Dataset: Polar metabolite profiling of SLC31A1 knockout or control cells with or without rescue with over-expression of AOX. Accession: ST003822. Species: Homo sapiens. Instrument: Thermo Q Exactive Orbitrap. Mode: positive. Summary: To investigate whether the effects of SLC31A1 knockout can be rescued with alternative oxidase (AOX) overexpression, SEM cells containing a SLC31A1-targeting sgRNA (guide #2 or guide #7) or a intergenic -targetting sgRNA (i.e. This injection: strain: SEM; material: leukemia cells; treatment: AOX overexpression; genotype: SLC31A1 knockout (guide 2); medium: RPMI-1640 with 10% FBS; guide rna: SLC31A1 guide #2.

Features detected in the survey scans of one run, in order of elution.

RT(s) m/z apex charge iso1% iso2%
347 115.050 4.6e4 - - -
347 380.166 4.3e4 - - -
349 130.159 3.7e5 1 11 -
349 319.065 1.1e5 - - -
349 194.085 6.5e4 - - -
349 299.123 5.8e4 - - -
350 190.071 1.5e5 - - -
350 253.082 1.4e5 - - -
350 272.124 6.0e4 - - -
350 277.129 4.5e4 - - -
352 160.060 1.6e5 - - -
352 120.061 1.2e5 - - -
352 275.070 8.4e4 - - -
352 275.124 7.2e4 - - -
352 316.121 6.9e4 - - -
352 246.097 4.4e4 - - -
352 160.097 4.1e4 - - -
353 90.055 4.6e5 - - -
353 200.103 1.4e5 - - -
353 203.093 8.4e4 - - -
353 338.097 5.9e4 - - -
353 120.071 5.7e4 - - -
353 233.065 5.6e4 - - -
353 311.179 4.2e4 - - -
355 284.124 1.0e5 - - -
355 663.450 5.8e4 - - -
355 273.108 5.3e4 - - -
355 256.175 4.5e4 - - -
355 267.145 3.8e4 - - -
356 295.139 9.5e4 - - -
356 203.112 7.7e4 - - -
356 307.113 5.4e4 - - -
356 303.118 4.4e4 - - -
356 235.081 3.8e4 - - -
358 120.062 1.2e5 - - -
358 270.119 1.1e5 - - -
358 204.100 1.0e5 - - -
358 102.082 8.6e4 - - -
358 113.023 7.6e4 - - -
358 120.100 6.1e4 - - -
358 138.091 5.0e4 - - -
358 135.055 4.4e4 - - -
358 362.107 4.1e4 - - -
358 249.134 3.9e4 - - -
359 134.118 1.0e5 - - -
359 103.052 7.9e4 - - -
359 118.065 7.7e4 - - -
359 178.050 6.8e4 - - -
359 159.092 5.8e4 - - -
359 227.183 5.5e4 - - -
359 163.133 5.1e4 - - -
359 148.097 3.9e4 - - -
361 576.002 1.3e5 - - -
361 452.321 5.8e4 - - -
361 342.128 5.5e4 - - -
361 257.095 5.0e4 - - -
361 185.165 4.8e4 - - -
361 107.065 4.2e4 - - -
361 202.180 4.0e4 - - -
362 120.061 1.2e5 - - -
362 517.040 1.0e5 - - -
362 250.109 1.0e5 - - -
362 302.134 8.5e4 - - -
362 144.081 6.2e4 - - -
362 217.064 5.1e4 - - -
362 306.081 4.6e4 - - -
364 155.069 4.1e5 - - -
364 72.044 4.1e5 - - -
364 158.068 3.9e5 - - -
364 109.063 3.2e5 - - -
364 74.060 2.4e5 - - -
364 272.135 1.3e5 - - -
364 121.062 8.4e4 - - -
364 156.085 5.6e4 - - -
364 99.055 5.3e4 - - -
364 247.109 4.8e4 - - -
364 338.088 3.8e4 - - -
365 189.074 2.1e5 - - -
365 229.099 9.6e4 - - -
365 466.906 8.0e4 - - -
365 155.075 6.7e4 - - -
365 451.935 5.1e4 - - -
365 154.044 4.5e4 - - -
365 120.101 4.4e4 - - -
365 285.094 4.0e4 - - -
365 175.090 4.0e4 - - -
367 198.043 5.1e4 - - -
367 179.081 5.0e4 - - -
367 185.045 4.2e4 - - -
367 198.149 3.6e4 - - -
367 237.196 3.5e4 - - -
368 137.045 1.3e5 - - -
368 122.070 1.2e5 - - -
368 142.097 1.2e5 - - -
368 268.104 6.4e4 - - -
368 157.071 6.4e4 - - -
368 250.988 4.2e4 - - -
368 410.939 4.0e4 - - -
368 132.081 3.8e4 - - -
370 140.044 1.3e5 - - -
370 215.074 1.0e5 - - -
370 836.905 7.9e4 - - -
370 380.166 4.1e4 - - -
370 245.113 4.0e4 - - -
370 138.091 3.7e4 - - -
371 100.112 3.2e5 - - -
371 172.108 2.2e5 - - -
371 477.949 5.0e4 - - -
371 295.210 3.3e4 - - -
371 338.098 3.3e4 - - -
373 450.932 2.9e5 - - -
373 185.105 4.8e4 - - -
373 157.049 4.3e4 - - -
373 679.003 4.2e4 - - -
373 110.060 3.9e4 - - -
374 240.142 5.5e4 - - -
374 222.093 4.9e4 - - -
374 163.075 3.1e4 - - -
375 448.976 4.7e4 - - -
375 120.085 3.7e4 - - -
375 180.032 3.5e4 - - -
375 127.050 3.3e4 - - -
377 197.044 4.8e4 - - -
377 158.045 4.3e4 - - -
377 199.071 4.0e4 - - -
378 233.085 1.6e5 - - -
378 166.050 4.3e4 - - -
378 393.290 3.7e4 - - -
380 182.067 1.7e5 - - -
380 162.112 7.5e4 - - -
380 102.028 4.6e4 - - -
380 124.022 4.3e4 - - -
380 310.111 3.0e4 - - -
381 351.009 2.9e5 - - -
381 168.011 2.0e5 - - -
381 364.988 1.5e5 - - -
381 128.034 5.6e4 - - -
381 663.451 4.8e4 - - -
381 202.180 4.4e4 - - -
381 439.062 4.2e4 - - -
381 187.079 3.9e4 - - -
381 311.179 3.6e4 - - -
381 193.134 2.9e4 - - -
383 118.123 8.6e4 - - -
383 869.937 6.2e4 - - -
383 202.108 4.2e4 - - -
384 146.045 1.1e5 - - -
384 147.076 9.1e4 - - -
384 373.279 5.5e4 - - -
384 163.071 3.8e4 - - -
386 178.123 2.3e5 - - -
386 152.057 1.0e5 - - -
386 191.066 6.7e4 - - -
386 345.086 5.4e4 - - -
386 413.976 4.4e4 - - -
386 274.075 3.0e4 - - -
387 398.976 4.8e4 - - -
387 135.055 3.3e4 - - -
389 90.091 2.4e5 - - -
390 102.128 2.5e5 - - -
390 247.128 1.5e5 - - -
390 188.128 1.2e5 - - -
390 323.086 3.8e4 - - -
390 335.015 3.8e4 - - -
390 218.066 3.2e4 - - -
392 90.547 5.6e4 - - -
392 236.149 3.5e4 - - -
393 198.149 3.0e4 - - -
395 161.165 2.3e5 - - -
395 602.000 7.8e4 - - -
395 270.108 6.0e4 - - -
395 208.108 5.3e4 - - -
395 436.930 4.2e4 - - -
395 250.988 3.7e4 - - -
395 173.165 3.5e4 - - -
395 279.090 3.1e4 - - -
396 459.974 1.1e5 - - -
396 501.001 9.3e4 - - -
396 830.903 6.8e4 - - -
396 300.118 6.6e4 - - -
396 391.086 4.1e4 - - -
396 227.183 3.6e4 - - -
396 246.108 3.0e4 - - -
398 130.086 1.1e5 - - -
398 249.134 6.8e4 - - -
398 305.133 6.6e4 - - -
398 226.119 5.0e4 - - -
398 524.023 4.6e4 - - -
398 170.045 3.5e4 - - -
398 302.134 3.4e4 - - -
399 182.045 8.0e4 - - -
399 557.991 6.7e4 - - -
399 152.071 3.2e4 - - -
399 679.971 3.1e4 - - -
401 248.150 6.3e4 - - -
401 933.975 4.7e4 - - -
401 319.093 4.1e4 - - -
401 115.123 3.3e4 - - -
402 146.062 1.4e5 - - -
402 148.097 1.2e5 - - -
